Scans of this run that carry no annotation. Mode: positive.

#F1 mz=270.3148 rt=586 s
Major (> 50 %): 270.3170. Minor (≤ 15 %): 90.9719 99.1139 125.1322 132.9852 135.0026 177.1305 246.8761 248.1334 251.1739 268.2654.

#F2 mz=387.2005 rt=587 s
Major (> 50 %): 387.2003. Moderate (15–50 %): 385.2541. Minor (≤ 15 %): 80.9460 133.0881 181.9527 184.8954 203.8646 270.0029 277.2181 280.9631 285.1293 329.1597 339.2254 341.1464 341.1953 342.1967 367.9766 371.2311 384.2977 385.1408 385.1852 385.2913 385.3797.

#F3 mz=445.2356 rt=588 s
Major (> 50 %): 445.2395. Moderate (15–50 %): 443.3327. Minor (≤ 15 %): 107.9655 119.0894 138.0211 140.0671 153.0905 190.9659 200.8617 200.9398 209.0424 225.0970 237.1828 242.9284 251.0990 301.1121 305.8750 390.2618 398.1253 399.2397 400.2487 403.3498 406.9932 442.0645 443.0502 443.2997.

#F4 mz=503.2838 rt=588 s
Major (> 50 %): 503.2827. Moderate (15–50 %): 501.3819. Minor (≤ 15 %): 104.9877 120.9945 189.0440 240.1238 245.0774 250.8605 285.8072 313.1794 330.8998 333.2037 341.1137 353.2299 360.9688 368.9973 376.8707 399.2316 422.3570 435.2170 437.2063 438.2000 439.1420 444.3269 457.2719 458.2859 501.3273.

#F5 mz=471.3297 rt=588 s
Major (> 50 %): 471.3300. Minor (≤ 15 %): 138.9864 140.9697 172.1344 175.0822 175.9179 177.1665 178.1174 181.0501 185.0987 211.0852 216.0707 221.0337 270.0351 303.1546 401.2119 406.4797 409.2470 423.3258 428.2704 428.9912 440.2959 446.9277 468.4342 469.3386 469.3645 469.4301.

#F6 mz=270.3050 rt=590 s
Major (> 50 %): 227.2596. Moderate (15–50 %): 90.9796 126.0664 135.0036 151.1470 203.0670 215.0288.

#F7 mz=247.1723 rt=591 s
Major (> 50 %): 124.0865. Moderate (15–50 %): 125.0882 189.1076. Minor (≤ 15 %): 80.9528 148.0911 149.0899 211.1335.

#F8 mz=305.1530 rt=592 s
Major (> 50 %): 305.1571. Minor (≤ 15 %): 80.9463 104.0064 113.0603 138.9042 147.0174 180.1106 236.1024 238.9550 289.1286 303.1434 303.1810.

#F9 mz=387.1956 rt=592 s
Major (> 50 %): 387.1991. Moderate (15–50 %): 385.2605. Minor (≤ 15 %): 87.0426 171.1138 178.8429 181.1145 190.0826 261.9410 283.1693 299.0115 301.9662 303.1233 304.2151 315.1398 328.2110 339.3450 341.1967 342.1932 359.2075 371.2246 385.1884 385.3536 385.4286.

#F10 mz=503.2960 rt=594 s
Major (> 50 %): 457.2737 501.3289 501.3734. Moderate (15–50 %): 111.1159 147.1148 165.9265 175.9725 184.8867 217.0847 222.9659 227.0941 249.1132 266.9664 275.0084 289.1026 303.1619 320.8683 337.1586 387.7808 388.8480 399.2310 403.3131 437.1908 443.1320 458.2902 459.0033 487.2847 500.2574 500.3889 500.9960 501.2724.

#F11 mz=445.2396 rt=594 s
Major (> 50 %): 445.2417. Moderate (15–50 %): 443.3379. Minor (≤ 15 %): 107.9668 110.0431 184.8838 222.9738 246.1731 250.1501 272.1085 277.0727 299.1471 304.9811 342.2115 347.2086 371.2285 383.1663 396.9402 399.2322 400.2404 401.2373 402.2619 429.2449 442.2829 443.2954.

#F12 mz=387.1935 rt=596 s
Major (> 50 %): 385.2576. Moderate (15–50 %): 80.9498 339.1483 341.2002. Minor (≤ 15 %): 227.0305 274.1925 283.1519 286.2800 299.1544 302.1586 313.0440 331.1799 339.2116 339.3448 340.3464 343.0275 385.1798.

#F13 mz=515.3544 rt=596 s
Major (> 50 %): 515.3544. Minor (≤ 15 %): 78.9763 82.9437 118.9710 120.9868 145.9947 152.9258 180.1086 190.8996 206.9531 207.1524 234.9247 242.2818 256.2624 326.8646 330.1699 344.1460 428.1855 446.9332 459.2619 460.2979 467.3777 471.2780 472.1794 512.5145 513.2888 513.3495 513.5187.

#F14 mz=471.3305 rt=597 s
Major (> 50 %): 471.3259. Minor (≤ 15 %): 81.0681 133.0879 139.0570 145.0776 175.1298 219.9053 233.9056 254.9814 263.1482 301.1290 311.1079 334.9058 353.2688 386.9815 399.3078 400.2336 401.0110 439.2493 453.3788 462.3926 468.3401 468.3971 468.6990 469.1898 469.3810.

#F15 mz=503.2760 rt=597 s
Major (> 50 %): 503.2809. Minor (≤ 15 %): 84.0181 132.9855 153.0023 175.1531 184.8859 200.9393 218.9221 262.9489 276.0550 291.9734 292.2287 293.0228 325.9442 330.9836 332.2771 333.0765 336.1782 336.9912 381.0003 399.2402 411.2750 419.1949 437.2066 437.2464 441.1940 445.2383 447.2910 457.2802 458.2535 459.2691 460.9849 478.3519 500.9884 501.3292 501.3790.

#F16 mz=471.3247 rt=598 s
Major (> 50 %): 471.3292. Minor (≤ 15 %): 85.0700 133.0876 157.0832 158.9621 158.9898 165.1291 209.1586 218.9201 225.0007 226.9546 234.8923 244.9263 248.9381 282.9773 284.2928 305.1703 323.1817 329.1763 333.2026 353.2666 387.0052 401.2726 423.3669 434.1833 457.0888 468.3823 468.4785 468.8293 469.1902 469.3182 469.3726 469.4280.

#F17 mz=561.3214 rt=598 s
Major (> 50 %): 559.3828 561.3273. Moderate (15–50 %): 515.3199 559.5139. Minor (≤ 15 %): 90.9668 126.0617 177.0160 216.9230 222.9741 226.1171 226.1606 231.0596 256.9545 281.2918 307.1736 310.3070 317.1934 335.2188 355.1505 363.1522 394.2143 396.1671 411.2669 414.0047 416.9459 439.1945 445.2212 457.2869 493.0023 516.3286 516.9286 519.0632 553.2349 557.3117 558.3580 558.4203.

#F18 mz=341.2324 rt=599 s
Major (> 50 %): 341.2305. Minor (≤ 15 %): 90.9758 95.0143 114.1362 126.0991 147.0014 151.8756 217.0818 224.2291 229.0862 237.1279 237.2193 247.9304 249.1795 278.2566 281.3038 287.1307 295.0148 295.2192 320.1672 323.0278 339.1377 339.1924.

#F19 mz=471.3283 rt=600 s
Major (> 50 %): 471.3312. Minor (≤ 15 %): 87.9671 135.1028 168.0357 170.1586 175.1435 222.9740 268.9671 273.1419 280.8197 284.2219 316.1048 318.7776 320.9627 339.1556 348.2192 383.9475 398.4486 404.9746 409.1663 415.2971 415.9317 423.3281 424.3311 425.2933 426.1071 429.0247 433.0016 434.1658 442.7692 468.4233 469.2881 469.3429 469.3962.

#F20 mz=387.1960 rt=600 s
Major (> 50 %): 387.1963. Moderate (15–50 %): 385.2573. Minor (≤ 15 %): 142.0339 179.9416 181.9966 251.0857 256.1714 260.1897 289.7090 295.1735 296.8983 304.9753 319.0018 321.1244 323.1364 341.1880 342.1856 342.9911 343.1995 345.0091 351.1965 384.1878 385.1877 385.2986.

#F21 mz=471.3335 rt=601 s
Major (> 50 %): 471.3270. Minor (≤ 15 %): 124.0679 191.0301 204.1726 214.8763 223.1149 233.1889 243.8056 263.0944 266.1210 287.1628 301.0249 343.2062 363.0769 365.0154 402.8348 406.3312 413.2620 433.0016 468.2497 468.3791 469.3258 469.3708 469.4004.

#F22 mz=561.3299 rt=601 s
Major (> 50 %): 559.3809 561.3281. Moderate (15–50 %): 310.3158 515.3138 559.5168. Minor (≤ 15 %): 80.9495 135.0016 144.9878 149.0050 170.9458 180.8766 184.9840 211.1292 223.1510 282.2880 311.3167 326.8865 335.2116 344.1390 345.1730 351.0022 379.0448 390.9592 396.9784 416.2324 427.0052 457.2719 473.2783 493.1457 495.1487 514.7899 518.8738 533.3879 552.2992 554.1703 557.4630.

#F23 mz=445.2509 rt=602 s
Major (> 50 %): 445.2455. Moderate (15–50 %): 443.3372. Minor (≤ 15 %): 133.0844 142.0244 161.0913 189.0463 200.9337 206.8924 255.2183 277.1162 280.1537 281.0874 285.0419 291.1233 296.3252 308.2214 333.2364 391.8502 399.2380 400.2308 401.9844 402.8023 423.0018 442.8288 443.4340.

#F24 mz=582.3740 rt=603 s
Major (> 50 %): 87.0447 194.1133 229.1425 305.1307 345.7938 471.2712 508.5922 516.7905 520.9435 580.3982 580.5912. Moderate (15–50 %): 81.0296 143.0988 147.0128 157.1223 163.8342 200.1214 293.8578 308.2917 355.2610 363.0671 373.2282 397.7608 413.3068 475.2924 475.4809 509.2403 521.3229 523.0242 531.2970 561.3680 577.7830 580.3657 580.5309.

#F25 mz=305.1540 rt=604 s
Major (> 50 %): 305.1580. Minor (≤ 15 %): 80.9498 91.0550 159.1203 249.1100 290.8551 303.0843 303.1201.

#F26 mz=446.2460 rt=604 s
Major (> 50 %): 443.3317 446.2429. Moderate (15–50 %): 399.2343 443.3021 444.3238. Minor (≤ 15 %): 89.0638 226.1191 256.0172 267.9832 272.9655 325.2025 333.1096 341.1790 366.9266 377.0167 378.9375 400.2429 404.7960 417.1829 423.9723 443.2436 444.2436.

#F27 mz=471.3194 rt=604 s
Major (> 50 %): 391.2442 468.4168 469.3224. Moderate (15–50 %): 95.0166 134.1022 145.0200 158.9580 163.1449 217.0689 217.8087 226.9545 237.1646 260.2008 294.9972 315.1897 318.7966 319.0347 334.9709 340.1678 343.2195 350.3318 351.0766 362.0901 384.9399 394.2380 404.1191 404.8494 407.6681 413.4297 428.2538 453.3626 468.9978 469.2127 469.2408.

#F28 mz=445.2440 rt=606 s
Major (> 50 %): 445.2423. Moderate (15–50 %): 443.3029 443.3398. Minor (≤ 15 %): 128.9497 136.9812 141.0540 144.0837 148.9342 159.0356 165.0197 184.9786 199.0674 242.8481 269.9593 273.1408 275.1216 277.1071 300.0095 319.1613 336.9897 353.0097 356.2547 365.0029 370.7878 376.9785 378.2378 378.2932 399.2481 411.0763.

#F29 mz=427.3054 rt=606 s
Major (> 50 %): 427.3017. Minor (≤ 15 %): 90.9721 162.9998 173.9444 174.0143 189.0489 205.0818 226.9480 254.9832 258.9579 275.1168 326.2776 381.2506 383.2114 384.9659 424.3316 425.1799 425.2504.

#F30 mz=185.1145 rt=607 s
Major (> 50 %): 117.9787 126.1358 140.9973 162.9938 173.9822. Moderate (15–50 %): 114.9555 117.9656 183.1073.

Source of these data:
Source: Homo sapiens
Acquired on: maXis impact HD
Run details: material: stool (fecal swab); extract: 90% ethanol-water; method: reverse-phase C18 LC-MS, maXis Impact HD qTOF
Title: American Gut Phase 1 - Metabolomics
